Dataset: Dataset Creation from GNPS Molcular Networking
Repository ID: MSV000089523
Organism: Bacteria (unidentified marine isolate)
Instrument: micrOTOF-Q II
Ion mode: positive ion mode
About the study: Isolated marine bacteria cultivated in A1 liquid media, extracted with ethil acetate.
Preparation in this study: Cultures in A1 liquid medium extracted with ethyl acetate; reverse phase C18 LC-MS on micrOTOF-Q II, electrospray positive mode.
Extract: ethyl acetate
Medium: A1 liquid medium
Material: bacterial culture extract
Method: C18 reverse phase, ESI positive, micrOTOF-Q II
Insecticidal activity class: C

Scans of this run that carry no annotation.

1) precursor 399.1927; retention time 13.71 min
98.0910 4
269.1382 2
327.1146 2
396.3188 3
397.1759 3
397.3268 49
399.1923 100

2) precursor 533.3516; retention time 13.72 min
130.0583 1
275.1441 1
287.1578 2
288.1607 2
289.1612 1
301.1716 1
302.1592 1
343.2150 3
344.2036 1
371.2453 1
376.2632 1
489.2954 1
503.2990 1
517.3176 3
518.3239 2
531.3254 1
533.3514 100

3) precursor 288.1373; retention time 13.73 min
103.0457 33
104.0660 22
106.0674 24
107.0448 100
109.0976 29
112.0346 24
116.0544 22
119.0825 29
120.0466 29
130.0588 45
131.0704 92
133.0501 29
142.0592 25
143.0854 22
252.1200 24
255.1639 25
267.1774 89
269.2700 24
270.1366 45
271.1977 73
274.1670 32
286.1646 28

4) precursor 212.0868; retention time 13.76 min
113.0378 46
114.0360 14
115.0515 14
140.0483 100
141.0531 15
167.0614 10
185.0676 9

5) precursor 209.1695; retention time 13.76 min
94.0622 44
95.0553 9
103.0467 11
104.0516 15
106.0585 23
107.0610 39
108.0680 18
109.0686 27
113.0427 10
114.0368 17
115.0521 30
116.0519 13
119.0606 31
120.0669 17
121.0715 100
122.0848 28
123.0887 23
133.0701 29
134.0815 11
135.0883 28
140.0491 46
153.1127 10

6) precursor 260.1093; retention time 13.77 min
103.0507 9
104.0524 3
106.9889 1
115.0535 13
116.0565 3
117.0571 2
127.0497 2
130.0660 25
131.0658 3
142.0554 2
143.0729 21
144.0755 2
153.0576 1
154.0658 4
155.0630 2
240.0773 1
243.0754 1
260.1055 100

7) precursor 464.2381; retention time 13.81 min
107.0525 2
109.0726 6
110.0870 6
120.0504 2
123.0884 3
130.0638 4
269.1116 3
285.1197 3
299.1141 2
303.1570 3
305.0980 2
306.1294 4
318.1581 13
319.1602 2
371.2533 3
396.2854 8
414.3125 5
432.3166 6
435.2088 5
450.3190 13
462.2068 6
464.2396 100

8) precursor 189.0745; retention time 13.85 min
91.0474 24
92.9763 10
102.0498 56
103.0481 19
104.0526 45
105.0440 52
106.0749 12
107.0584 39
111.0548 18
114.1099 23
115.0522 36
116.0450 28
117.0541 41
118.0583 100
119.0717 19
120.0445 21
128.0729 17
130.0552 26
146.0810 17
173.0759 18

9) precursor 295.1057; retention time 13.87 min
91.0521 72
92.0475 28
96.0760 31
97.0595 26
103.0528 46
105.0414 28
116.0465 23
117.9947 28
121.0921 31
122.0691 28
130.0651 100
133.0744 23
145.0860 32
186.0322 27
263.1430 22
276.1574 23
277.1234 52
278.0766 25
278.1506 27
280.1353 23
285.1136 39
293.1357 45

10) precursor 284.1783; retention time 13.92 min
91.0482 78
102.0450 58
103.0471 39
104.0462 47
105.0526 55
107.0644 45
108.0741 46
110.0607 40
114.0892 38
115.0651 91
120.0401 37
123.0900 36
130.0656 82
133.0849 36
142.1110 36
158.0815 42
249.1446 47
255.0978 100
257.1278 35
266.0875 64
267.0793 56
282.1152 55

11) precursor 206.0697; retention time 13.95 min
91.0497 61
92.0420 21
94.0366 21
95.0091 20
105.0508 7
106.0640 20
106.9999 50
112.0737 49
115.0443 15
117.0775 59
118.0570 16
119.0514 21
120.0438 21
121.1282 5
123.0899 17
126.0877 25
127.1006 14
130.0617 18
155.0526 11
158.0655 100
160.0547 20

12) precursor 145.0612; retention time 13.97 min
112.0278 21
112.8799 7
113.0250 100
113.9287 10
114.0264 41
115.0168 11
126.0402 21

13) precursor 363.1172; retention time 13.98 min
91.0587 51
95.0664 51
103.0546 54
130.0578 75
138.0845 52
263.0891 67
278.0572 68
287.1350 100
289.1646 50
292.1983 69
296.1365 80
297.0370 49
297.1389 56
300.1650 49
302.0994 93
312.0788 66
331.2230 59
346.1352 65
347.1793 82
356.1060 53
361.1490 55
361.2610 80

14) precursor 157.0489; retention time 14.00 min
102.0411 98
103.0459 22
115.0540 23
129.0474 32
130.0607 100
142.0628 30

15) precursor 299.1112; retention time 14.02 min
95.0421 5
97.0621 5
104.0468 5
105.0601 9
109.0735 9
126.0855 4
128.0780 6
130.0650 29
133.1188 5
158.0637 5
179.0753 5
182.0271 5
254.0915 4
264.1004 6
267.0996 5
268.0475 6
277.1105 5
279.0769 5
282.1114 5
283.1151 7
288.1303 5
299.1124 100

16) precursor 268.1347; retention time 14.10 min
91.0505 9
102.0422 5
103.0520 100
104.0576 6
105.0361 7
121.0630 38
131.0484 28
132.0541 8
268.1310 13

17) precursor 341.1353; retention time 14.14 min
91.0503 43
92.0528 5
107.9954 7
114.0898 7
120.0807 9
146.0641 100
147.0656 9
194.0687 12
271.0931 25
272.1000 4
341.1359 47

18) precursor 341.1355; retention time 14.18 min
91.0502 81
92.0538 9
107.9953 6
120.0798 18
121.0081 6
146.0638 100
147.0659 9
194.0674 14
271.0925 30
272.0953 7
341.1347 73

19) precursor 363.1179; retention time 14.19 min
91.0508 1
103.0472 1
105.0547 1
106.0601 1
109.0915 1
114.0886 1
115.0511 1
130.0599 3
132.0786 1
142.0730 1
144.0883 1
270.1227 1
285.1133 1
301.1303 1
314.0838 1
320.1202 1
329.1338 1
343.2223 1
344.0938 1
346.1122 1
361.1988 1
363.1175 100

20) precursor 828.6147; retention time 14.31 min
317.2315 8
335.2357 58
336.2404 31
337.2480 7
352.2623 23
353.2576 22
354.2581 8
370.2754 54
371.2766 30
372.2806 5
388.2886 8
389.2847 7
406.2957 68
407.2972 41
408.2984 10
423.3216 100
424.3236 68
425.3285 11
428.2758 14
811.5864 11
812.5821 30
813.5940 10

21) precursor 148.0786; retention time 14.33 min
91.0481 100
94.0630 7
102.0471 7
103.0549 17
115.0505 23
128.0607 29
129.0694 13
130.0625 5

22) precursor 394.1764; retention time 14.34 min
98.0962 1
281.1280 2
309.1295 1
392.1423 1
392.2782 1
394.1772 100

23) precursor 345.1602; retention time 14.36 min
105.0687 16
106.0630 11
107.0743 18
121.0968 9
130.0624 11
154.0620 27
181.0847 22
273.1722 9
275.2041 9
284.0912 10
288.1245 13
289.1062 10
291.1989 25
292.1865 11
293.2047 11
298.0843 9
310.2213 10
311.2155 10
316.1373 8
327.0534 26
343.1669 37
345.1642 100

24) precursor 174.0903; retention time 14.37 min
100.0687 47
102.0352 22
103.0499 45
107.0652 35
107.1462 5
111.0746 27
111.9118 9
115.0493 100
116.0543 34
117.0629 17
128.0422 10
128.9845 14
129.0711 23
130.0596 22
131.9944 6
136.1001 23

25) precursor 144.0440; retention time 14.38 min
113.0233 100
117.0683 20
126.0474 16
144.0439 18

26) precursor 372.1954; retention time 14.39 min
86.0575 14
96.0750 33
97.0598 26
98.0570 15
104.0112 12
105.0660 12
114.0898 98
115.0991 12
129.0661 17
131.0506 23
144.0437 11
148.0779 100
259.1389 19
287.1414 20
319.2391 14
335.2306 22
337.2492 47
354.2739 43
355.1563 12
355.2580 16
370.2625 22
372.1937 19

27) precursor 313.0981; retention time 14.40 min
103.0626 4
105.0711 8
107.0414 4
109.0607 4
117.0541 4
130.0681 5
133.1002 6
144.0445 6
253.0808 4
260.0993 4
267.1513 6
269.0815 5
275.1991 5
278.1324 4
279.1385 4
279.2046 4
292.0517 5
295.0727 8
297.1768 4
298.1355 5
311.0655 25
313.0941 100

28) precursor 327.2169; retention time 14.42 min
91.0494 23
100.0723 20
103.0601 29
105.0763 26
106.9943 16
107.0884 20
111.0467 15
128.0501 17
129.0654 38
131.0847 22
149.0988 19
255.0958 91
267.0923 56
269.0923 51
273.1096 22
273.1803 32
283.0856 100
291.1808 21
301.0946 67
301.2031 16
325.0568 15
325.1989 17

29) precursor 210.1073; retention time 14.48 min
89.0349 5
98.0568 9
102.0402 8
113.0353 5
114.0883 8
115.0535 100
116.0563 17
117.0585 26
128.0533 7
130.0514 5
140.0555 5
142.0509 11
143.0561 9
155.0599 5
210.1038 14

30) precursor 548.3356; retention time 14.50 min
106.9946 2
130.0664 6
158.0587 5
159.0759 1
275.1200 2
288.1411 1
303.1041 2
315.1042 1
345.1258 2
355.2847 1
362.0380 2
372.2982 1
373.2994 2
375.1488 1
385.1362 2
389.1214 2
441.2119 2
495.3800 1
545.2773 1
546.2429 6
546.3463 9
548.3356 100

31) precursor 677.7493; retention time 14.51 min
97.0701 31
98.0928 26
120.0813 100
277.0749 44
315.0357 21
354.2735 27
368.0228 20
372.2899 33
383.0979 48
408.3119 32
438.0503 32
455.0536 35
455.1641 58
456.0395 97
457.0450 28
581.2132 94
581.7047 77
663.4627 19
675.2979 24
675.3831 28
676.2487 21
677.7518 19

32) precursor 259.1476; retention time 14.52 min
95.0563 48
96.0895 58
102.0461 78
107.0527 100
107.1246 49
108.0622 54
109.0244 52
115.0520 60
117.0534 81
125.0580 71
129.0674 92
135.0938 45
140.0410 46
146.0610 65
151.0741 54
160.0725 53
166.0418 64
171.0880 44
174.0766 44
183.0910 54
219.0610 46
228.0769 47

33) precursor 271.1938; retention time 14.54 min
91.0508 61
93.0614 31
94.0721 34
95.0731 49
103.0481 77
104.0434 28
105.0634 47
108.0521 38
109.1188 71
113.0983 29
116.0459 54
117.0493 30
118.0652 57
119.0839 100
121.1000 73
124.0763 54
125.0601 28
128.0485 37
130.0563 31
252.0697 45
253.1746 64
255.1371 37

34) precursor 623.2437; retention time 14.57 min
130.0656 15
269.1593 6
275.1255 7
277.1021 7
281.1095 6
297.1201 8
298.1321 100
299.1397 26
304.1077 9
305.0610 6
309.1212 7
325.1047 7
327.1310 8
332.1031 6
341.1480 5
353.2072 7
356.1948 6
374.1772 5
390.1664 6
603.1815 7
605.2402 6
621.2158 8

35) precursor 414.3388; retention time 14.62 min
98.0954 5
103.0508 11
107.0736 4
120.0419 4
123.0685 5
130.0653 82
131.0676 11
161.1284 4
284.1307 4
295.1204 3
296.1385 59
297.1404 11
396.3112 6
397.3145 4
412.3167 22
414.3351 100

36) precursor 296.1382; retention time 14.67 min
91.0514 13
98.0616 11
103.0440 32
105.0651 41
108.0803 19
111.0437 20
111.0905 11
115.0472 12
125.1208 11
133.0801 11
167.0534 12
213.1352 11
240.9534 12
252.1343 14
263.1601 10
268.1477 11
277.1738 18
278.1529 10
280.1077 100
281.0881 12
294.1069 11
294.1968 13

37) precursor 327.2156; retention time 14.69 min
91.0518 7
93.0720 5
95.0775 6
105.0621 5
107.0775 5
109.0887 4
117.0666 6
267.1905 5
269.1225 4
273.1839 7
274.1968 5
291.1937 10
307.1814 5
310.1123 7
325.1729 7
325.2849 100

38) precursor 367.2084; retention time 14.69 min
101.0548 30
105.0655 6
117.0519 2
130.0616 7
131.0696 2
144.0532 4
154.0643 3
279.1144 2
282.0959 3
289.1722 6
301.1488 2
303.1320 3
305.1901 3
309.1413 6
324.0356 2
326.1165 2
348.1493 3
349.2459 8
351.1408 2
364.1105 2
365.1291 8
367.2071 100

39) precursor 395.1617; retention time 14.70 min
98.0929 9
106.9991 6
272.1354 4
307.1133 100
308.1244 13
309.1111 9
377.1477 5
393.1950 5
395.1657 7

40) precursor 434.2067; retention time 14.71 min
98.0871 7
105.0638 6
106.0688 7
115.0415 6
130.0651 10
132.0677 6
133.0597 6
146.0531 6
160.0761 5
259.1424 100
260.1425 21
261.1414 8
287.1118 6
327.1804 6
383.2287 7
390.1733 7
397.2511 5
415.1376 5
417.1594 6
418.1905 7
432.2536 8
434.2006 44

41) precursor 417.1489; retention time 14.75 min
98.0932 16
121.0284 7
125.0685 7
130.0613 19
143.0543 8
260.1133 14
286.0893 7
296.0568 7
296.1443 6
297.0906 8
325.1089 6
348.1201 7
349.2187 6
372.1389 7
387.3322 8
397.3244 9
398.2537 7
401.1605 14
413.1609 7
415.2076 15
415.3363 84
417.1485 100

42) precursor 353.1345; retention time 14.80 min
91.0498 100
95.0825 11
101.0573 8
103.0522 13
105.0610 9
107.0800 10
117.0623 34
129.0648 24
130.0636 43
131.0732 36
132.0810 61
133.0790 12
144.0790 32
145.0894 8
158.0623 51
159.0703 9
174.0898 22
271.0938 17
286.1296 9
337.1232 8
337.2114 8
351.2096 13

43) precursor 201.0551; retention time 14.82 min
94.0580 13
95.0558 6
107.0581 10
108.0709 13
119.0609 8
121.0752 100
122.0842 54
123.0834 6
153.0490 12

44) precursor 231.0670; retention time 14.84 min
88.0172 6
89.0340 8
116.0487 75
117.0510 8
144.0453 100
145.0480 12

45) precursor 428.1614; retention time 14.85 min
105.0685 2
111.0477 2
121.0573 1
123.0717 1
144.0452 2
185.0939 1
281.0904 5
283.1017 1
285.0903 1
295.1386 2
296.1419 2
298.1544 1
315.1040 1
316.1445 1
343.1144 2
407.1906 1
408.1915 4
409.2684 3
410.2098 2
411.2326 1
426.2047 2
428.1602 100

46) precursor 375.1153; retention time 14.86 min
114.0918 4
116.0433 3
119.0718 2
130.0587 3
133.0990 2
145.0293 2
248.2086 2
258.0187 2
262.0098 3
273.1116 2
284.0628 2
297.2284 3
314.1937 2
316.1154 2
338.1368 3
339.0949 3
343.2099 2
356.0820 14
357.1621 5
358.1091 5
373.1805 7
375.1188 100

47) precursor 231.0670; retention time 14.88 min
88.0171 7
89.0340 14
116.0490 100
117.0508 10
144.0459 86
145.0476 12

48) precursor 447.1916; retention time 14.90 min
102.0537 1
120.0578 1
130.0646 1
144.0459 2
262.1368 1
273.1231 1
277.1322 1
283.0831 2
284.0909 2
289.1142 1
295.0993 2
304.1171 1
317.1181 2
321.1466 1
330.1169 1
349.1729 1
352.2585 1
418.1119 1
428.1489 1
429.1839 2
445.2180 8
447.1919 100

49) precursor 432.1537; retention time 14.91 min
116.0113 5
144.0655 4
266.1337 4
274.0934 6
277.0916 8
284.0947 5
284.1690 4
287.1188 6
296.1381 8
298.1266 4
303.1251 5
307.2323 5
319.1338 5
330.0940 6
351.2176 5
390.1663 4
413.3076 8
414.3111 6
415.2803 5
416.2110 5
430.1822 11
432.1560 100

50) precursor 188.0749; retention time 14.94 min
91.0469 47
102.0411 13
104.0486 19
110.0995 27
113.9643 25
115.0479 42
117.0520 100
118.0568 53
127.0376 41
130.0456 15
134.0955 23
160.0750 53

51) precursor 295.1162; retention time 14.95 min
54.0638 5
98.0544 8
101.0517 6
103.0477 7
104.0492 9
110.0562 8
118.0504 8
120.0835 6
125.0653 6
130.0641 15
254.0838 6
260.0712 5
265.1103 8
268.0238 6
269.1389 7
277.1274 16
278.0953 7
279.0793 8
284.1499 5
286.1104 5
293.1187 8
295.1176 100

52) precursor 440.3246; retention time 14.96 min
105.0603 82
115.0751 68
144.0428 70
270.0782 54
271.1218 63
279.0869 53
292.0969 66
295.1096 61
324.0554 55
341.2686 57
367.2296 95
368.2138 81
374.1266 73
380.1862 69
395.2435 54
398.3356 68
403.2715 79
421.2743 77
422.2169 62
423.1189 100
423.2224 54
438.1443 58

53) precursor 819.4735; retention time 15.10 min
130.0655 74
131.0673 12
296.1405 31
297.1421 17
413.1970 100
414.1982 61
415.1913 17

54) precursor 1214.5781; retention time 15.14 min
118.0591 14
260.1570 2
296.1340 1
353.2460 1
388.2440 3
389.2648 1
407.2892 1
429.2502 1
435.1541 1
452.3020 1
584.1797 1
637.2413 1
772.3556 1
804.5347 1
805.2919 1
807.3077 1
813.5319 2
1156.5013 1
1186.5751 1
1196.5366 1
1210.3837 1
1214.5753 100

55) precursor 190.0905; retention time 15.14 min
89.0348 21
91.0478 33
102.0409 27
103.0466 20
104.0576 10
105.0606 8
106.0632 33
115.0518 100
116.0529 35
117.0574 93
118.0628 61
120.0834 7
126.0271 8
130.0664 42
132.0833 11
133.0728 6
134.0667 16
135.0630 11
143.0714 22
144.0832 51
144.1566 11
154.0672 7

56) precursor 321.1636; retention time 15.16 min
91.0472 15
93.0635 13
106.0660 18
107.0848 12
107.9950 27
117.0738 17
128.0586 14
130.0648 43
139.0824 15
144.0437 17
146.0654 54
147.0717 21
156.1015 14
200.0672 17
263.1250 16
287.1109 15
288.1639 15
301.1476 14
302.1645 18
304.1270 17
319.0977 17
321.1674 100

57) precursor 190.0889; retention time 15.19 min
89.0393 21
91.0498 27
103.0574 14
104.0486 11
106.0605 12
115.0520 100
116.0521 50
117.0552 48
118.0646 27
119.0701 13
128.0519 8
130.0598 31
131.0739 6
132.0729 7
133.1144 5
134.0573 25
141.0508 5
142.0684 9
143.0704 15
144.0797 48
157.0645 4
160.0691 8

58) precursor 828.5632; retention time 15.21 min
351.2383 7
352.2343 4
353.2481 7
369.2400 16
370.2460 11
371.2575 8
388.2520 4
407.2807 6
422.2891 44
423.2911 34
424.2981 19
425.2985 6
427.2450 100
428.2447 11

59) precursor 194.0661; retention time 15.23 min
91.0493 100
94.0680 9
97.9955 6
103.0340 7
105.0657 10
106.0652 8
106.9969 51
107.0801 14
108.0688 15
108.9790 7
109.0736 91
110.0850 16
111.0576 14
112.0527 8
115.0431 9
119.0426 7
120.0790 7
137.0756 22
146.0551 8
146.1205 6
153.1045 29
167.0624 7

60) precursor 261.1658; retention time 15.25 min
91.0471 27
92.0414 10
93.0654 6
95.0758 8
96.0878 7
102.0365 13
103.0514 47
108.0731 8
110.1161 10
115.0513 22
118.0645 9
120.0886 10
126.0333 16
128.0633 10
129.0717 9
130.0626 100
134.1024 7
141.0740 7
156.0551 11
178.0639 9
195.0825 11
259.1499 9
